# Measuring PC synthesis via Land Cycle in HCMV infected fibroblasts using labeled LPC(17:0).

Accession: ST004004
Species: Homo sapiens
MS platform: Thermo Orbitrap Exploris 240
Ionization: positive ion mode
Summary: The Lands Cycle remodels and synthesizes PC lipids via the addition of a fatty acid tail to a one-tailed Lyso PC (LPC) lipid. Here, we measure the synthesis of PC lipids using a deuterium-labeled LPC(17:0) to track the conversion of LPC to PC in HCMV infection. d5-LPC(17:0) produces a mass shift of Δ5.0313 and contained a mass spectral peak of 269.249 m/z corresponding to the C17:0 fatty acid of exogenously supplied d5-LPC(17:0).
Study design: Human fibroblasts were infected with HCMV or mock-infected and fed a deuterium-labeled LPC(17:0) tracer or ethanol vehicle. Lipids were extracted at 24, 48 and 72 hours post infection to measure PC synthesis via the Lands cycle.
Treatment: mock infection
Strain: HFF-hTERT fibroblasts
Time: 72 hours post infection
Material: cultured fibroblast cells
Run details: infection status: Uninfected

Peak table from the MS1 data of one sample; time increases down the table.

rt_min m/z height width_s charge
1.47 784.4395 5.8e5 25 -
1.51 782.4426 7.4e5 24 -
1.54 780.4456 5.7e5 25 -
1.71 210.1101 6.9e5 22 -
1.75 245.0507 7.8e5 35 -
1.75 291.0018 5.0e5 29 -
1.78 305.0175 6.3e5 29 -
1.79 442.3375 6.4e5 23 1
1.80 319.0331 8.5e5 25 -
1.80 333.0488 7.1e5 26 -
1.84 332.9580 5.5e5 33 -
1.88 327.1415 8.5e5 18 1
1.91 231.0351 1.7e6 32 1
1.91 217.0194 1.0e6 30 -
1.91 213.0245 5.9e5 30 -
1.92 500.3794 6.5e5 30 -
2.01 347.0645 9.0e5 34 1
2.16 209.1900 1.8e6 33 1
2.16 249.1825 1.3e6 28 -
2.46 273.0910 6.5e5 37 1
4.32 228.2322 7.4e5 20 -
4.40 508.3397 5.0e5 23 -
4.44 315.1743 5.5e5 14 1
4.56 496.3397 8.7e5 18 1
4.67 522.3553 1.3e6 20 1
4.67 269.0994 1.2e6 13 1
4.70 242.2479 7.9e5 15 1
4.84 489.1284 1.2e6 10 1
4.84 629.3531 5.3e5 6 1
4.85 518.3238 5.2e5 10 1
4.90 515.3864 5.4e7 11 1
4.90 537.3685 3.1e6 11 -
4.90 514.3804 2.1e6 11 -
4.90 510.3554 8.2e5 11 1
4.93 538.3720 9.4e5 11 1
5.06 511.5196 7.5e5 8 1
5.09 256.2633 3.9e7 9 1
5.09 278.2454 1.2e6 9 -
5.16 524.3710 5.8e5 9 1
5.17 369.2999 8.8e5 12 1
5.17 535.3968 5.5e5 14 -
5.18 313.2737 2.5e6 8 1
5.18 331.2844 1.3e6 8 1
5.19 353.2663 3.5e6 8 1
5.19 530.4414 1.5e6 13 1
5.19 614.5354 7.1e5 11 1
5.22 282.2791 2.9e6 8 1
5.26 270.2791 3.4e6 9 1
5.40 543.4180 5.1e5 8 1
5.54 339.2869 5.6e5 6 1
5.56 715.5281 5.0e5 7 1
5.59 284.2946 5.2e7 6 1
5.59 306.2767 1.6e6 5 1
5.59 567.5822 1.1e6 4 1
5.60 692.4861 4.9e5 8 1
5.64 365.3026 4.9e5 6 1
5.66 429.2755 7.4e5 6 1
5.66 451.3004 5.5e5 5 1
5.67 381.2975 2.5e7 6 1
5.67 341.3050 2.2e7 5 1
5.67 359.3156 1.9e7 4 1
5.67 739.6058 6.0e6 4 1
5.67 376.3422 2.5e6 4 1
5.67 742.6367 1.8e6 4 1
5.67 407.2937 1.5e6 6 1
5.67 285.2788 1.4e6 5 1
5.67 267.2682 1.1e6 4 1
5.67 765.6023 9.1e5 4 1
5.67 425.3041 7.1e5 5 1
5.67 385.3119 6.8e5 5 1
5.68 826.7304 2.8e6 4 1
5.68 402.3383 2.6e6 5 1
5.68 685.4157 2.1e6 3 1
5.68 460.4360 1.5e6 5 1
5.68 747.5919 1.1e6 4 1
5.68 486.4320 8.7e5 5 1
5.68 401.3422 7.9e5 6 -
5.68 771.5744 7.0e5 5 1
5.68 825.7347 5.9e5 4 -
5.68 718.5015 5.5e5 5 1
5.68 812.7129 5.2e5 4 1
5.68 416.3541 5.1e5 4 1
5.68 443.2679 4.9e5 5 1
5.76 353.3027 1.3e6 4 1
5.76 331.3207 4.8e5 4 1
5.79 401.3415 1.1e6 5 1
5.93 391.2844 1.3e7 9 1
5.93 492.4047 7.4e6 11 1
5.93 413.2663 4.3e6 11 1
5.93 478.3891 1.5e6 9 1
5.93 279.1591 8.2e5 10 1
5.93 450.3578 8.2e5 10 1
5.95 371.3157 1.9e6 4 1
5.95 472.4361 5.6e5 4 1
5.97 762.5646 5.1e5 8 1
6.00 1153.7198 8.8e5 4 1
6.00 1175.7018 4.9e5 4 1
6.01 312.3261 7.7e5 6 1
6.09 338.3418 7.5e6 8 1
6.09 360.3238 6.5e5 7 1
6.12 600.5198 6.1e5 6 -
6.13 642.5667 4.9e6 6 1
6.13 628.5511 8.7e5 6 1
6.14 558.4727 7.1e6 6 1
6.14 563.4281 2.6e6 6 1
6.15 397.3313 3.7e6 6 1
6.15 369.3000 1.7e6 6 1
6.15 419.3157 9.7e5 22 -
6.16 520.4361 5.5e5 21 1
6.31 502.4103 6.3e5 14 1
6.34 702.5072 5.9e5 16 1
6.37 762.6245 1.5e6 6 1
6.38 675.5438 2.2e6 7 1
6.38 1046.6598 8.0e5 4 1
6.39 1024.6779 1.2e6 4 1
6.40 690.5070 7.3e5 12 1
6.50 678.5070 3.3e6 8 1
6.50 683.5384 8.9e5 8 1
6.51 717.5264 1.0e6 14 -
6.51 701.5596 1.0e6 8 1
6.51 792.5750 4.9e5 8 1
6.51 797.5308 4.9e5 9 1
6.52 866.5757 7.9e5 9 1
6.52 871.5308 6.3e5 7 1
6.53 1026.6931 5.3e5 4 1
6.54 677.5594 2.3e6 8 1
6.56 895.5307 6.1e5 8 1
6.57 716.5226 2.1e6 13 -
6.57 890.5753 1.0e6 8 1
6.57 728.5229 7.9e5 11 1
6.59 1038.6933 6.1e5 4 1
6.60 689.5593 1.2e6 7 1
6.60 706.5295 1.2e6 10 -
6.61 861.5488 8.9e5 5 1
6.62 878.5754 2.3e6 5 1
6.62 883.5308 1.7e6 5 1
6.62 601.5192 1.1e6 5 1
6.62 854.5754 1.0e6 4 1
6.62 859.5307 9.3e5 5 1
6.62 577.5190 8.1e5 5 1
6.62 429.3727 6.1e5 4 1
6.62 883.6061 5.0e5 4 -
6.63 704.5225 9.5e6 9 1
6.63 709.5539 2.4e6 9 1
6.63 726.5046 5.2e5 10 1
6.63 837.5488 5.0e5 5 1
6.64 688.4913 5.0e5 6 1
6.70 693.5260 9.2e5 11 1
6.70 698.5572 5.0e5 9 1
6.71 885.5463 8.8e5 8 1
6.72 462.1465 9.4e6 4 1
6.72 429.0887 7.0e6 5 1
6.72 445.1200 4.2e6 4 1
6.72 359.0285 2.6e6 5 1
6.72 341.0178 7.5e5 5 1
6.72 373.0441 5.5e5 4 1
6.73 692.5226 2.0e6 10 -
6.73 736.5726 1.3e6 17 -
6.73 880.5911 1.3e6 11 1
6.73 697.5539 1.1e6 10 -
6.73 537.5352 1.0e6 6 1
6.73 226.2529 7.4e5 4 1
6.73 603.5348 5.6e5 10 1
6.73 863.5645 5.6e5 9 1
6.74 731.5417 5.8e6 13 -
6.74 1040.7089 8.1e5 4 1
6.74 715.5748 7.8e5 9 1
6.74 1062.6910 6.0e5 4 1
6.74 754.5395 5.5e5 13 1
6.75 531.4077 1.5e6 4 1
6.76 752.5201 6.2e5 14 -
6.77 730.5380 1.2e7 13 -
6.77 764.6398 2.6e6 6 1
6.77 904.5907 1.8e6 6 1
6.77 909.5462 1.1e6 6 1
6.77 691.5746 7.1e5 8 1
6.77 887.5627 5.0e5 9 -
6.78 627.5346 5.9e5 6 1
6.79 742.5382 2.3e6 13 1
6.79 522.5971 6.9e5 6 1
6.80 535.3968 1.9e6 10 1
6.81 725.5562 3.2e6 8 -
6.81 600.5198 1.1e6 9 -
6.83 703.5747 4.6e7 7 1
6.83 591.5345 1.1e6 5 1
6.83 740.5201 1.0e6 11 1
6.83 873.5459 1.0e6 5 1
6.83 851.5643 6.5e5 4 1
6.83 897.6219 4.9e5 6 1
6.84 718.5380 2.7e7 8 1
6.84 723.5694 1.1e7 10 1
6.84 369.2999 4.0e6 9 1
6.84 892.5908 3.9e6 4 1
6.84 897.5462 2.1e6 5 1
6.84 875.5645 1.5e6 4 1
6.84 868.5908 1.4e6 5 1
6.84 726.5591 1.4e6 8 -
6.84 572.4884 7.9e5 9 1
6.84 918.6071 5.9e5 7 1
6.84 919.5280 4.9e5 4 1
